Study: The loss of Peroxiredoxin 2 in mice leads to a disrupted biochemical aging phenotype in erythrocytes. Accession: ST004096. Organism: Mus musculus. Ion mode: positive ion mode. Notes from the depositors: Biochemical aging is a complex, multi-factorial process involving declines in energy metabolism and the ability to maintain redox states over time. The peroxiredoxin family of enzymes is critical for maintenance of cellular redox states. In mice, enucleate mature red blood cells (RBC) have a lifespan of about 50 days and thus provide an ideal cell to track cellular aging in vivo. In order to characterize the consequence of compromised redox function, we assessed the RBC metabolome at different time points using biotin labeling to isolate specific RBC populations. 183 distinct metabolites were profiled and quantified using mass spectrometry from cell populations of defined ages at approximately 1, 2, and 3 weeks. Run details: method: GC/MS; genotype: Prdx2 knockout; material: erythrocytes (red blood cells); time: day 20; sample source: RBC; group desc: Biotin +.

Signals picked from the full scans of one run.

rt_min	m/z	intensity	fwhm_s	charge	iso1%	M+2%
6.87	209.1	1.2e5	1	-	-	-
6.87	120.1	7.8e4	1	-	-	-
6.87	144.1	1.4e5	1	-	-	-
6.89	170.0	6.6e4	1	-	-	-
6.89	149.1	1.0e5	1	-	-	-
6.90	202.0	1.1e5	1	-	-	-
6.90	202.9	1.0e5	1	-	-	-
6.90	299.1	7.6e4	4	-	-	-
6.90	98.9	7.4e4	2	-	-	-
6.90	217.1	2.1e5	1	-	-	-
6.90	278.3	2.0e5	1	1	30	-
6.90	148.1	1.6e5	3	-	-	-
6.90	133.1	1.4e5	2	-	-	-
6.90	189.2	1.2e5	1	-	-	-
6.90	216.2	1.1e5	2	-	-	-
6.90	132.0	9.3e4	1	-	-	-
6.90	58.1	9.2e4	1	-	-	-
6.90	146.1	8.7e4	3	-	-	-
6.90	131.2	8.4e4	2	-	-	-
6.90	116.0	7.9e4	1	-	-	-
6.90	306.1	7.3e4	1	-	-	-
6.90	86.0	7.1e4	2	-	-	-
6.90	221.1	6.9e4	1	-	-	-
6.90	98.1	6.5e4	2	-	-	-
6.90	85.4	5.9e4	2	-	-	-
6.91	116.8	1.3e5	1	-	-	-
6.91	69.0	9.1e4	3	-	-	-
6.91	114.2	9.0e4	2	-	-	-
6.91	239.4	8.5e4	2	-	-	-
6.91	115.1	7.0e4	1	-	-	-
6.91	70.1	6.4e4	3	-	-	-
6.91	240.0	2.1e5	1	-	-	-
6.91	255.1	1.7e5	1	-	-	-
6.91	59.1	1.4e5	2	-	-	-
6.91	76.1	9.4e4	3	-	-	-
6.91	182.2	7.9e4	2	-	-	-
6.91	71.3	6.3e4	4	-	-	-
6.91	85.1	5.7e4	2	-	-	-
6.91	146.6	1.9e5	3	-	-	-
6.91	170.1	7.2e4	1	-	-	-
